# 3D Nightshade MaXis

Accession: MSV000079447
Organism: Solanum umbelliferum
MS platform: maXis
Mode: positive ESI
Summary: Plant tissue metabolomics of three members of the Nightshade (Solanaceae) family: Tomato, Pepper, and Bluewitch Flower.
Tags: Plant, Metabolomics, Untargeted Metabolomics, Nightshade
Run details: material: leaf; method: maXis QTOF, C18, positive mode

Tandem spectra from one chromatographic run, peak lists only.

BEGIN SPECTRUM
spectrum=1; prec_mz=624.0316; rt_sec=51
# M/Z, RA
622.0296, 100
558.0162, 5
540.0054, 17
477.9875, 7
455.9853, 3
415.9743, 5
393.9711, 4
END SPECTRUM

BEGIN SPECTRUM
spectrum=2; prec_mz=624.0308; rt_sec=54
# M/Z, RA
622.0291, 100
558.0175, 4
540.0060, 14
477.9898, 6
475.9910, 5
455.9871, 5
413.9724, 4
393.9698, 7
289.9417, 4
END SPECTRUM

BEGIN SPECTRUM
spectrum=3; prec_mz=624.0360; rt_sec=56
# M/Z, RA
622.0293, 100
558.0144, 8
540.0060, 11
477.9874, 8
475.9916, 4
455.9904, 4
END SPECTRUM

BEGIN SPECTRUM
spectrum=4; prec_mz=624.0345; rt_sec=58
# M/Z, RA
624.0341, 3
622.0292, 100
558.0124, 5
540.0059, 16
477.9892, 8
475.9970, 5
457.9822, 4
455.9869, 4
415.9695, 3
413.9763, 6
393.9707, 6
END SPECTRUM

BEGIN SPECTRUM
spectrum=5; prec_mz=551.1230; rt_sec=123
# M/Z, RA
429.0714, 16
411.0594, 18
405.0699, 8
387.0579, 5
374.0794, 5
341.0549, 5
231.0204, 5
213.0088, 9
164.0420, 14
163.0392, 100
145.0280, 7
135.0439, 10
END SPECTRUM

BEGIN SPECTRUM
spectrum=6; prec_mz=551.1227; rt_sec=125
# M/Z, RA
447.0797, 4
431.0769, 4
429.0686, 16
412.0647, 4
411.0583, 12
405.0697, 4
393.0452, 9
387.0603, 6
377.0782, 3
341.0524, 3
273.0284, 5
255.0174, 7
231.0202, 4
213.0072, 5
164.0424, 12
163.0390, 100
145.0289, 8
135.0435, 3
END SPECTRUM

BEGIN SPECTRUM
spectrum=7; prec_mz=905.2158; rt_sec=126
# M/Z, RA
747.1429, 9
585.1120, 16
567.0972, 6
551.1221, 3
447.0704, 4
430.0770, 5
429.0679, 12
412.0801, 4
411.0568, 13
405.0674, 4
393.0489, 7
375.0746, 7
374.0751, 17
341.0619, 3
213.0100, 5
164.0415, 12
163.0390, 100
145.0259, 6
END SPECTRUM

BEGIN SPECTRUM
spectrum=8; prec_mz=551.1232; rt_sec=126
# M/Z, RA
430.0663, 4
429.0693, 15
411.0605, 12
405.0662, 8
393.0468, 6
387.0605, 4
374.0744, 5
369.0477, 3
273.0281, 3
249.0295, 4
237.0061, 4
231.0186, 4
213.0070, 3
164.0428, 12
163.0392, 100
135.0449, 5
END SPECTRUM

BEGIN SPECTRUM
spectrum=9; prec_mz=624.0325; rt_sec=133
# M/Z, RA
622.0292, 100
558.0174, 6
540.0062, 14
477.9887, 5
455.9911, 3
393.9689, 4
END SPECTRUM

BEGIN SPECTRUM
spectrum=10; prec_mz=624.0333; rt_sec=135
# M/Z, RA
622.0302, 100
558.0150, 6
541.0059, 3
540.0064, 13
477.9898, 8
475.9943, 4
455.9843, 6
393.9701, 4
351.9564, 3
END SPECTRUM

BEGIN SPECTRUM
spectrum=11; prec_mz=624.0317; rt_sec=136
# M/Z, RA
622.0286, 100
558.0135, 7
540.0057, 15
477.9890, 8
475.9963, 3
455.9907, 3
415.9765, 3
413.9825, 3
393.9701, 5
331.9525, 3
END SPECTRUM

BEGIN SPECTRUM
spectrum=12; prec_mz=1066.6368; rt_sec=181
# M/Z, RA
887.5126, 3
886.5018, 12
885.5004, 47
884.6104, 5
884.5007, 100
883.4892, 7
882.4835, 8
864.4744, 5
428.3154, 4
410.3047, 5
251.1769, 4
END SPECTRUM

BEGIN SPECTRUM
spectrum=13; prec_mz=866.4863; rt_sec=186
# M/Z, RA
866.4888, 100
162.1264, 3
END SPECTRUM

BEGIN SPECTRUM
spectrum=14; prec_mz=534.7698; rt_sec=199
# M/Z, RA
534.7706, 100
526.2628, 9
525.7646, 14
463.2066, 11
461.7544, 5
415.3383, 16
414.3362, 31
157.0999, 5
147.1179, 4
126.1293, 5
END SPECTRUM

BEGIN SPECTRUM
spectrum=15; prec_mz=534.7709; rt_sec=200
# M/Z, RA
534.7709, 100
526.2621, 4
525.7670, 6
463.7090, 6
463.2051, 7
461.7375, 5
415.3416, 14
414.3354, 31
253.1951, 5
157.1053, 4
147.0623, 4
129.0533, 4
END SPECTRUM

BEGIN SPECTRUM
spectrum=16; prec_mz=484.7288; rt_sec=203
# M/Z, RA
484.7280, 13
454.7463, 7
454.2440, 11
453.7451, 49
415.3377, 13
414.3379, 100
398.2028, 10
397.7028, 16
389.6990, 11
389.2015, 36
388.6984, 72
382.1767, 6
358.6907, 6
344.1802, 7
326.1841, 16
325.6821, 51
317.1803, 9
316.6777, 20
308.1715, 9
307.6700, 9
287.1699, 6
263.0443, 7
261.0249, 10
253.1945, 20
237.0282, 11
219.0186, 20
201.0061, 16
177.0092, 8
170.9975, 11
158.9978, 12
157.0179, 7
155.0011, 7
152.9843, 11
143.0017, 7
140.9833, 7
124.9911, 9
END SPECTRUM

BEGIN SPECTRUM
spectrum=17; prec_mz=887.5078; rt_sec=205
# M/Z, RA
887.5090, 10
885.5061, 93
884.5032, 100
868.4951, 3
867.4926, 8
866.4896, 12
414.3365, 5
396.3263, 4
271.2065, 6
254.1986, 5
253.1958, 20
157.1015, 6
147.1172, 4
147.0656, 5
129.0551, 8
126.1280, 3
114.0917, 4
END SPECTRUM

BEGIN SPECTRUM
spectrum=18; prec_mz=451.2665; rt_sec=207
# M/Z, RA
445.2314, 9
444.7373, 7
416.3438, 5
415.3390, 33
414.3352, 100
396.3244, 6
382.6800, 8
382.1798, 13
380.7179, 7
347.0981, 3
271.2076, 8
261.0265, 4
255.2090, 3
253.1938, 12
190.1516, 4
159.1168, 4
157.1012, 7
147.1165, 5
147.0636, 10
145.1013, 4
145.0504, 6
135.1174, 3
129.0544, 11
127.0386, 4
126.1279, 4
121.1006, 4
109.1008, 3
107.0858, 3
99.0471, 4
END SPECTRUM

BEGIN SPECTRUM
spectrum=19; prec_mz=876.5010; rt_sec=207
# M/Z, RA
873.5143, 14
872.5123, 24
871.5127, 7
870.5096, 16
869.5042, 59
868.5035, 100
867.4938, 8
866.4912, 5
851.5067, 4
850.4929, 7
414.3345, 7
396.3255, 8
271.2068, 8
255.2066, 4
254.1977, 6
253.1959, 21
159.1159, 4
157.1019, 7
147.1162, 5
147.0654, 6
145.0500, 3
144.1385, 5
131.0845, 4
129.0546, 14
127.0377, 4
126.1286, 4
114.0919, 7
109.1018, 4
END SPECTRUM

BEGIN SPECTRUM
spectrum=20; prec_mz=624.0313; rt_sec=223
# M/Z, RA
624.0317, 4
622.0288, 100
558.0181, 4
541.0079, 3
540.0056, 15
477.9903, 5
475.9946, 6
413.9762, 4
393.9750, 7
END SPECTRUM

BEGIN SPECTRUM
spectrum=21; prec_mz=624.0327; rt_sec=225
# M/Z, RA
622.0290, 100
558.0153, 3
540.0059, 18
477.9920, 4
475.9967, 4
393.9684, 4
END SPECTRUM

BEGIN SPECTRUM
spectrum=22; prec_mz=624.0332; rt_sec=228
# M/Z, RA
624.0320, 4
622.0294, 100
558.0165, 6
540.0060, 12
477.9914, 7
475.9942, 4
415.9724, 4
413.9760, 3
393.9695, 3
END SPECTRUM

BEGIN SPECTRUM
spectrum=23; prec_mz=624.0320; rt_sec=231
# M/Z, RA
624.0401, 4
622.0292, 100
558.0140, 7
540.0048, 19
477.9887, 10
475.9938, 5
455.9888, 3
413.9753, 3
393.9681, 3
331.9529, 4
END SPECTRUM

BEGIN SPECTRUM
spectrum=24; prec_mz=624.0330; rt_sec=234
# M/Z, RA
622.0288, 100
558.0139, 4
540.0065, 17
477.9911, 8
475.9956, 5
455.9886, 5
413.9778, 3
393.9697, 3
END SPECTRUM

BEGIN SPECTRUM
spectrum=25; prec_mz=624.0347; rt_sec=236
# M/Z, RA
622.0297, 100
558.0169, 4
540.0057, 14
477.9883, 9
475.9897, 3
455.9918, 4
415.9704, 4
393.9706, 5
END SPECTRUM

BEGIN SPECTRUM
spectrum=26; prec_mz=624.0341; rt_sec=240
# M/Z, RA
622.0291, 100
558.0181, 5
541.0029, 6
540.0035, 14
477.9880, 6
475.9924, 6
393.9737, 3
311.9479, 3
289.9445, 3
END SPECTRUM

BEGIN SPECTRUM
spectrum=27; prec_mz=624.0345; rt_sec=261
# M/Z, RA
622.0287, 100
558.0168, 5
540.0046, 14
477.9874, 7
475.9956, 4
457.9814, 3
455.9846, 4
415.9734, 3
413.9769, 3
393.9698, 5
331.9510, 3
END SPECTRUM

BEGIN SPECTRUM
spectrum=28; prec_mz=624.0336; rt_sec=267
# M/Z, RA
622.0292, 100
558.0128, 8
540.0051, 21
477.9882, 8
475.9930, 5
455.9843, 6
393.9687, 7
END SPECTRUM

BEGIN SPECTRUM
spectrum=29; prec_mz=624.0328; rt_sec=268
# M/Z, RA
622.0291, 100
558.0134, 8
540.0045, 14
477.9901, 7
475.9958, 6
455.9818, 4
415.9740, 4
393.9673, 6
331.9514, 4
END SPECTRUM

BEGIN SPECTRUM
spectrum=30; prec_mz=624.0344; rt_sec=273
# M/Z, RA
624.0384, 3
622.0296, 100
558.0165, 6
541.0054, 3
540.0059, 15
477.9905, 7
475.9907, 6
455.9899, 4
413.9745, 5
393.9684, 6
349.9630, 4
269.9352, 4
END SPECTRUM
